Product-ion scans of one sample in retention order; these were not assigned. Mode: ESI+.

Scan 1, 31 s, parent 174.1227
[84.078,6] [87.043,15]
[100.075,3] [104.067,9]
[107.147,4] [110.094,4]
[112.074,3] [116.031,3]
[116.064,4] [118.073,3]
[129.102,15] [131.928,4]
[132.004,3] [132.040,3]
[141.079,3] [148.109,3]
[149.038,4] [151.094,4]
[157.103,3] [158.086,3]
[165.057,3] [174.123,100]

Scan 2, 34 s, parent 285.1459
[83.083,8] [100.932,10]
[112.083,6] [141.072,7]
[143.072,7] [153.041,15]
[153.100,7] [162.090,6]
[174.053,8] [177.063,7]
[186.075,6] [195.079,6]
[195.112,12] [197.070,8]
[197.090,19] [198.114,7]
[204.852,6] [205.065,8]
[207.113,6] [211.107,7]
[226.135,9] [233.075,6]
[241.082,15] [255.132,7]
[269.145,8] [269.264,7]
[270.114,6] [285.144,100]

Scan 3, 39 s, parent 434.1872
[101.071,7] [105.066,6]
[126.930,6] [127.057,9]
[127.092,7] [147.004,6]
[156.138,6] [169.093,10]
[179.178,7] [183.061,7]
[185.120,11] [193.107,6]
[201.070,11] [201.127,6]
[213.996,6] [227.166,6]
[233.812,6] [254.170,7]
[289.170,6] [294.995,7]
[306.129,7] [323.155,13]
[327.073,7] [347.161,7]
[384.085,8] [432.161,7]
[432.224,6] [434.188,100]

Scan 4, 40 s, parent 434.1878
[127.086,6] [129.098,3]
[130.049,3] [193.045,4]
[201.067,5] [211.106,3]
[234.043,4] [236.099,4]
[244.088,3] [246.142,5]
[248.976,4] [254.069,4]
[267.141,4] [286.109,3]
[289.172,3] [294.959,3]
[296.161,3] [323.156,9]
[340.090,3] [343.168,4]
[350.165,4] [377.219,4]
[392.175,7] [398.207,3]
[414.208,6] [417.946,3]
[432.242,7] [434.189,100]

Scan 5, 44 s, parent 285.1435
[90.036,3] [122.066,3]
[125.084,2] [136.074,4]
[148.078,3] [152.125,2]
[164.074,3] [172.097,3]
[175.083,3] [179.080,5]
[181.096,3] [195.074,6]
[195.114,13] [197.090,26]
[198.092,4] [214.068,2]
[215.075,3] [224.121,4]
[226.125,5] [239.096,4]
[241.080,23] [247.039,4]
[250.140,3] [256.127,2]
[266.129,4] [270.120,7]
[283.108,3] [285.144,100]

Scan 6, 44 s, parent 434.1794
[111.053,63] [120.073,58]
[127.051,50] [142.054,58]
[166.084,83] [169.097,81]
[194.125,58] [201.066,94]
[205.078,73] [208.002,52]
[226.075,48] [248.127,56]
[253.108,50] [258.086,48]
[260.949,58] [270.147,60]
[289.165,62] [303.274,73]
[304.115,56] [323.139,48]
[333.201,62] [356.179,50]
[388.158,63] [392.184,100]
[405.115,62] [418.166,50]
[423.026,52] [431.234,52]

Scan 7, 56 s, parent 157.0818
[96.937,7] [97.101,6]
[126.046,11] [131.046,7]
[133.944,6] [139.066,6]
[140.067,5] [143.033,16]
[152.994,7] [157.084,100]

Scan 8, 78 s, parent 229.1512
[86.096,56] [95.062,6]
[112.048,6] [114.066,8]
[114.969,5] [128.949,6]
[129.098,6] [138.066,6]
[144.000,5] [153.961,4]
[155.104,8] [163.941,10]
[166.048,5] [166.130,6]
[167.124,7] [173.984,6]
[183.147,9] [184.131,6]
[185.066,11] [185.134,6]
[185.161,4] [195.085,8]
[196.109,8] [204.971,8]
[229.153,100]

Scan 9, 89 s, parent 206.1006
[115.053,4] [116.054,4]
[118.064,10] [129.052,8]
[130.061,4] [132.081,6]
[143.073,4] [144.079,14]
[146.059,40] [152.049,3]
[159.093,6] [170.058,9]
[188.069,100] [189.071,10]

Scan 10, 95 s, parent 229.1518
[84.084,10] [86.095,63]
[90.052,8] [116.068,100]
[117.072,7] [118.998,8]
[132.103,5] [136.954,9]
[141.956,15] [143.016,9]
[155.108,12] [163.936,5]
[166.952,5] [168.059,8]
[181.951,9] [185.118,12]
[185.162,5] [185.940,5]
[186.976,8] [196.895,9]
[204.971,11] [207.014,12]
[207.767,12] [211.136,6]
[212.114,26] [213.121,5]
[214.123,12] [229.153,62]

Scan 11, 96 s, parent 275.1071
[85.043,6] [118.089,8]
[129.101,40] [130.081,6]
[138.869,8] [142.105,7]
[156.977,7] [157.065,8]
[157.096,13] [157.136,6]
[166.088,5] [172.071,6]
[172.114,6] [196.082,7]
[201.103,5] [233.018,11]
[241.106,6] [246.101,6]
[254.141,11] [256.145,5]
[265.152,11] [273.169,17]
[275.110,100]

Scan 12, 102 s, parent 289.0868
[102.053,3] [125.987,4]
[143.104,3] [143.120,6]
[148.083,3] [170.084,4]
[171.106,3] [172.115,3]
[177.040,3] [183.109,4]
[186.122,4] [189.110,3]
[201.117,3] [212.126,4]
[214.020,4] [220.877,3]
[223.095,4] [231.084,7]
[237.877,4] [249.181,3]
[265.938,3] [266.150,4]
[270.129,3] [271.099,3]
[273.114,4] [273.885,3]
[285.049,3] [289.087,100]

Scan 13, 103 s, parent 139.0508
[95.972,14] [100.989,5]
[113.036,4] [119.004,5]
[126.044,16] [131.973,5]
[135.049,7] [139.051,100]

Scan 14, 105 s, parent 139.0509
[100.028,4] [100.990,5]
[104.027,3] [109.964,3]
[116.965,3] [125.961,3]
[126.044,20] [126.975,4]
[135.048,14] [137.012,2]
[139.051,100]

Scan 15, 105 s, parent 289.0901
[84.081,9] [95.083,3]
[127.073,3] [131.081,4]
[134.093,3] [144.097,3]
[151.027,3] [156.067,4]
[159.075,9] [161.040,4]
[171.112,12] [187.085,4]
[187.151,5] [199.090,3]
[206.019,3] [217.096,3]
[221.070,3] [229.096,3]
[231.082,6] [252.108,3]
[254.137,4] [255.141,3]
[258.162,3] [267.068,3]
[271.101,3] [284.022,3]
[286.932,3] [289.088,100]

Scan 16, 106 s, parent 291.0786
[115.081,10] [121.067,13]
[130.085,7] [130.998,8]
[133.011,7] [136.060,9]
[149.074,10] [167.030,7]
[177.047,10] [179.000,7]
[186.013,8] [190.962,7]
[193.090,9] [205.016,9]
[209.038,8] [211.150,10]
[216.089,8] [221.064,7]
[223.032,9] [224.026,8]
[228.042,7] [231.079,14]
[233.069,8] [247.139,8]
[280.157,8] [289.048,13]
[289.087,71] [291.082,100]

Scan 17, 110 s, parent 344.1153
[116.067,15] [129.103,17]
[136.072,28] [137.080,8]
[144.063,11] [146.082,9]
[151.021,13] [164.089,10]
[182.060,8] [182.089,11]
[183.037,11] [194.042,17]
[196.052,9] [200.142,8]
[207.010,13] [221.112,10]
[228.127,12] [230.155,9]
[237.056,100] [238.059,13]
[239.063,11] [298.123,13]
[301.093,9] [308.161,8]
[320.071,15] [326.106,9]
[327.115,12] [327.160,11]

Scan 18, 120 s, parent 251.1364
[85.026,6] [95.084,5]
[101.056,8] [110.071,6]
[113.099,4] [123.043,7]
[129.101,9] [133.076,4]
[138.034,4] [157.133,5]
[170.100,11] [173.121,6]
[180.048,5] [187.075,4]
[188.121,5] [195.113,5]
[201.123,5] [221.103,6]
[227.078,7] [233.129,10]
[234.019,6] [234.067,5]
[235.146,12] [236.022,5]
[242.135,4] [244.097,4]
[246.044,6] [251.139,100]

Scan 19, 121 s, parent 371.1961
[86.090,7] [106.050,7]
[127.080,7] [128.067,7]
[133.101,7] [138.051,8]
[148.102,8] [158.137,10]
[161.019,7] [174.023,6]
[174.096,7] [196.980,12]
[197.081,8] [199.177,12]
[220.105,7] [222.092,7]
[233.060,7] [241.044,9]
[241.186,8] [245.145,8]
[255.158,6] [261.142,8]
[319.072,10] [323.996,9]
[324.166,8] [327.132,8]
[335.170,9] [371.195,100]

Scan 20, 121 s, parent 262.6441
[104.053,10] [120.078,6]
[128.051,8] [129.105,11]
[136.078,7] [142.069,7]
[144.074,7] [150.055,9]
[151.058,8] [155.114,7]
[161.070,8] [162.109,8]
[166.078,7] [170.057,15]
[173.079,6] [189.074,10]
[191.115,8] [195.085,8]
[198.075,7] [202.094,8]
[213.016,7] [227.039,10]
[227.134,8] [245.129,7]
[256.953,7] [259.077,9]
[260.263,9] [261.126,100]

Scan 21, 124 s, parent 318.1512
[81.071,4] [84.081,5]
[86.096,13] [116.067,8]
[123.114,4] [160.073,5]
[161.070,5] [175.085,4]
[183.170,5] [186.092,5]
[203.137,6] [219.895,5]
[227.174,10] [252.135,6]
[255.232,5] [275.118,4]
[280.164,8] [283.189,5]
[299.103,6] [302.086,6]
[303.143,8] [307.163,8]
[310.087,5] [316.086,5]
[316.108,5] [316.175,10]
[316.218,8] [318.150,100]

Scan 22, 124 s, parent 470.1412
[120.045,23] [120.081,7]
[121.047,11] [153.099,6]
[166.057,7] [176.056,27]
[187.107,11] [193.060,8]
[205.093,7] [217.128,8]
[279.118,7] [295.092,100]
[296.093,21] [305.159,20]
[310.118,8] [313.102,8]
[323.103,9] [341.094,37]
[345.017,7] [362.157,8]
[364.831,7] [398.191,8]
[402.027,9] [458.707,7]
[467.205,63] [468.207,14]
[468.238,13] [470.142,55]

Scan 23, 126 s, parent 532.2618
[84.039,6] [102.052,7]
[127.083,9] [142.091,6]
[155.077,7] [183.110,15]
[187.108,100] [189.122,6]
[195.927,8] [201.058,6]
[215.100,20] [248.081,7]
[261.127,5] [271.060,6]
[277.132,6] [300.152,8]
[310.125,7] [343.168,5]
[344.143,41] [345.154,8]
[369.971,7] [383.178,6]
[386.991,5] [443.216,31]
[507.754,5] [524.726,6]
[530.278,5] [532.256,11]

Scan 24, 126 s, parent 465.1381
[86.082,11] [129.104,11]
[133.082,11] [137.075,11]
[148.057,12] [165.067,11]
[166.068,11] [170.020,10]
[176.056,12] [187.101,9]
[202.128,10] [216.110,12]
[219.036,10] [233.152,15]
[234.056,12] [240.033,12]
[295.093,10] [301.140,11]
[312.780,12] [326.206,10]
[363.166,14] [399.683,14]
[421.114,11] [437.125,10]
[446.695,10] [462.200,11]
[463.243,14] [465.136,100]

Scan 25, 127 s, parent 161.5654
[82.982,7] [100.027,20]
[112.085,10] [117.038,8]
[118.997,8] [124.989,8]
[126.044,64] [135.048,37]
[137.010,24] [139.050,100]
[142.999,6] [145.016,28]
[148.060,42] [149.060,11]

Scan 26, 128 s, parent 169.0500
[82.976,6] [116.960,7]
[119.002,6] [123.055,6]
[127.960,4] [133.011,4]
[134.971,6] [137.009,5]
[138.032,8] [139.051,39]
[141.983,6] [143.032,7]
[146.044,6] [147.036,42]
[148.056,12] [155.047,6]
[158.971,6] [160.989,4]
[163.027,10] [169.049,100]

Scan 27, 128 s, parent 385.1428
[147.025,5] [153.065,5]
[168.077,8] [178.010,6]
[181.084,55] [182.086,13]
[190.060,6] [194.041,24]
[196.054,12] [204.025,6]
[205.082,10] [206.093,10]
[207.047,7] [207.092,7]
[220.096,6] [222.031,6]
[225.056,20] [227.070,6]
[237.058,100] [238.062,15]
[239.059,5] [239.077,5]
[314.109,16] [322.117,5]
[326.104,48] [327.108,13]
[328.095,7] [385.144,73]

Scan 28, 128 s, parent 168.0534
[84.956,3] [88.950,3]
[93.034,3] [100.989,4]
[116.957,3] [117.037,7]
[121.061,2] [125.985,3]
[131.853,4] [133.038,4]
[139.053,22] [143.998,7]
[147.036,7] [148.056,10]
[168.052,100]

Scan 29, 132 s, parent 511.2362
[133.082,7] [158.106,7]
[182.082,6] [186.083,6]
[187.102,6] [189.139,6]
[197.047,6] [228.158,7]
[233.098,6] [245.118,6]
[249.142,9] [268.977,9]
[269.128,6] [283.083,6]
[284.175,6] [296.052,6]
[301.151,6] [330.212,9]
[349.185,28] [374.132,6]
[395.194,9] [426.988,10]
[445.096,7] [475.142,6]
[493.202,8] [508.224,10]
[509.229,18] [511.236,100]

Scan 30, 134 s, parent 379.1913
[104.050,7] [109.066,8]
[115.086,6] [129.101,6]
[148.986,6] [158.090,7]
[170.059,8] [171.147,14]
[173.030,5] [183.117,5]
[188.062,6] [195.979,5]
[199.150,8] [214.081,5]
[236.138,6] [245.029,6]
[255.227,5] [263.102,9]
[299.136,5] [307.168,7]
[316.101,5] [344.686,5]
[361.147,16] [362.154,10]
[376.123,5] [377.151,12]
[377.192,8] [379.192,100]

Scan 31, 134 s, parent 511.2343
[84.079,8] [112.083,4]
[155.087,4] [161.093,4]
[163.090,4] [165.096,4]
[166.088,4] [171.077,3]
[187.103,11] [188.842,4]
[199.144,7] [235.121,4]
[272.198,4] [275.068,4]
[278.118,6] [284.157,5]
[287.091,4] [349.182,21]
[350.191,8] [351.116,5]
[381.053,5] [421.134,4]
[463.685,5] [499.138,4]
[509.157,35] [509.240,4]
[509.271,6] [511.235,100]

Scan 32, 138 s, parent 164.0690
[86.096,6] [105.034,4]
[118.022,6] [136.074,55]
[138.026,7] [146.058,5]
[164.070,100]

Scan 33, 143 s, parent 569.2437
[85.027,3] [120.079,3]
[132.105,4] [133.083,4]
[143.020,4] [167.050,4]
[173.128,3] [187.106,9]
[195.089,3] [205.079,3]
[213.084,4] [323.206,6]
[342.176,5] [347.082,3]
[373.231,4] [392.179,3]
[393.210,100] [394.215,18]
[416.253,3] [462.168,3]
[546.580,3] [563.216,3]
[566.154,3] [566.258,4]
[566.308,6] [567.250,4]
[567.301,6] [569.239,100]

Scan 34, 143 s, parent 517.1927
[86.097,16] [88.040,7]
[133.068,7] [157.076,7]
[159.087,6] [166.091,11]
[172.059,7] [194.005,8]
[213.121,8] [230.156,8]
[242.140,10] [288.057,7]
[290.131,7] [296.094,7]
[300.144,7] [301.158,7]
[317.087,8] [356.163,7]
[371.231,7] [389.176,9]
[437.234,100] [438.121,7]
[438.240,19] [457.663,7]
[490.145,7] [508.244,6]
[514.178,8] [515.269,8]

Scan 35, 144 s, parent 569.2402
[89.058,4] [134.082,4]
[135.015,4] [152.056,4]
[177.091,4] [184.117,4]
[185.085,4] [194.028,4]
[200.976,5] [215.139,3]
[230.092,4] [237.133,4]
[259.132,4] [263.136,4]
[282.102,5] [322.130,4]
[342.179,4] [368.147,4]
[392.891,5] [393.208,100]
[394.215,10] [400.115,4]
[407.182,5] [435.677,4]
[455.026,4] [548.411,4]
[567.278,13] [569.242,56]

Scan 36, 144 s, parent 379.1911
[86.095,13] [99.861,5]
[112.083,4] [129.100,8]
[130.120,5] [137.086,4]
[149.024,4] [159.086,4]
[159.112,4] [183.143,4]
[185.088,5] [205.077,4]
[215.107,5] [223.128,4]
[229.204,5] [254.122,4]
[263.136,12] [298.181,5]
[299.118,4] [301.089,4]
[319.138,19] [320.140,8]
[334.720,4] [343.124,5]
[361.115,4] [377.140,88]
[377.204,6] [379.193,100]

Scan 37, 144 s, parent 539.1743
[120.078,2] [124.995,2]
[130.086,2] [136.074,2]
[155.081,2] [179.113,2]
[187.110,3] [194.927,3]
[216.089,2] [241.069,4]
[242.126,2] [243.155,2]
[262.165,2] [294.140,2]
[311.164,2] [314.181,2]
[322.170,2] [340.146,4]
[341.187,2] [419.226,13]
[420.222,5] [427.251,3]
[437.235,5] [439.233,3]
[469.188,2] [519.234,2]
[537.636,3] [539.175,100]

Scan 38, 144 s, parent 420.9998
[95.058,5] [122.068,5]
[133.093,6] [136.073,7]
[147.002,5] [168.110,7]
[173.091,9] [177.056,6]
[183.029,5] [188.074,5]
[212.089,6] [221.014,9]
[238.986,8] [240.979,9]
[258.122,8] [261.073,5]
[351.160,5] [352.099,8]
[375.145,14] [405.178,9]
[406.139,6] [418.189,7]
[419.005,75] [419.136,5]
[419.183,7] [419.246,5]
[419.274,9] [420.997,100]

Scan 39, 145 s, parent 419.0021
[83.062,11] [86.097,22]
[127.040,13] [165.013,9]
[169.129,9] [187.065,8]
[200.989,8] [201.125,16]
[205.121,9] [221.023,9]
[231.173,24] [238.982,15]
[240.976,9] [243.154,9]
[245.091,9] [252.118,8]
[259.109,8] [285.199,10]
[286.137,12] [293.114,12]
[300.163,10] [339.653,11]
[353.221,11] [375.151,14]
[399.253,12] [409.685,9]
[417.252,18] [419.001,100]

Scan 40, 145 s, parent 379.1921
[84.043,4] [86.096,5]
[97.034,6] [120.077,12]
[126.091,6] [129.102,10]
[131.058,4] [131.087,4]
[136.073,11] [149.090,4]
[153.065,7] [166.088,4]
[201.122,5] [209.136,6]
[217.099,5] [223.103,7]
[240.072,4] [243.139,4]
[246.092,6] [251.109,4]
[252.134,5] [256.094,4]
[261.159,9] [263.137,13]
[308.202,5] [343.133,5]
[377.212,6] [379.193,100]

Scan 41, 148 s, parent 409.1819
[349.182,14] [407.188,100]
[409.183,88]

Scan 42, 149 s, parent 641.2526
[89.058,15] [133.085,21]
[156.010,11] [177.110,10]
[271.031,13] [371.227,100]
[372.229,14]

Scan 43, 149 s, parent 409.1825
[349.182,12] [407.187,100]
[409.185,16]

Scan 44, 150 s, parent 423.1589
[136.077,6] [189.042,3]
[305.156,4] [363.162,28]
[364.167,5] [421.167,100]
[423.160,56]

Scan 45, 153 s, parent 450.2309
[104.050,4] [109.031,4]
[116.072,8] [120.083,6]
[122.058,5] [127.078,6]
[141.061,7] [149.060,4]
[167.081,5] [173.125,6]
[174.092,5] [177.074,4]
[180.101,5] [187.103,4]
[197.089,4] [200.134,5]
[219.088,7] [228.132,4]
[251.004,5] [252.097,5]
[265.160,6] [282.152,7]
[290.095,5] [380.461,4]
[392.722,5] [397.202,7]
[448.228,7] [450.231,100]

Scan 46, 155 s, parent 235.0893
[81.068,3] [135.034,6]
[138.036,9] [139.029,6]
[144.035,4] [147.038,29]
[156.046,4] [158.973,4]
[160.044,19] [160.968,3]
[160.986,6] [161.046,4]
[161.064,14] [174.071,5]
[174.997,7] [178.998,15]
[180.005,10] [181.154,5]
[182.056,16] [183.124,5]
[203.019,6] [204.069,14]
[205.016,29] [206.011,4]
[210.013,3] [219.029,3]
[224.924,4] [235.090,100]

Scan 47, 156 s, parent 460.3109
[89.057,8] [95.049,2]
[120.076,5] [129.095,4]
[132.075,2] [133.084,10]
[134.084,2] [136.077,2]
[139.115,2] [177.110,8]
[191.027,2] [195.060,2]
[197.123,4] [219.124,2]
[248.054,2] [272.161,3]
[283.171,3] [284.160,2]
[315.180,2] [327.089,2]
[327.199,4] [354.677,2]
[397.244,2] [415.255,34]
[416.257,6] [439.209,5]
[458.206,3] [460.313,100]

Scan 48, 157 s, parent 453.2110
[393.208,12] [451.214,100]
[453.213,11]

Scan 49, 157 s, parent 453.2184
[393.209,13] [451.214,100]
[453.214,9]

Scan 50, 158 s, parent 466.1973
[109.105,2] [110.071,3]
[120.078,5] [143.980,2]
[175.097,3] [177.107,4]
[178.108,2] [179.119,3]
[199.084,3] [225.014,3]
[237.129,3] [249.117,2]
[279.127,3] [322.199,2]
[327.199,2] [349.181,20]
[407.187,64] [408.192,10]
[409.200,9] [459.286,3]
[466.198,100]

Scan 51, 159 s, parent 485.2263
[122.097,9] [180.101,23]
[182.120,8] [186.088,5]
[198.078,6] [203.080,8]
[215.137,6] [224.108,11]
[232.130,6] [244.130,6]
[258.166,6] [295.152,15]
[296.160,12] [298.143,6]
[307.210,7] [350.198,11]
[351.196,5] [363.203,16]
[408.203,6] [423.228,100]
[424.232,32] [439.224,16]
[467.213,24] [468.218,10]
[469.220,7] [482.267,8]
[483.130,5] [485.230,24]

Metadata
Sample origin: Homo sapiens
Mass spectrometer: maXis impact HD
Sample: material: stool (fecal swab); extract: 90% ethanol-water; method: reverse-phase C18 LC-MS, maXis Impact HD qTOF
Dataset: American Gut Phase 1 - Metabolomics
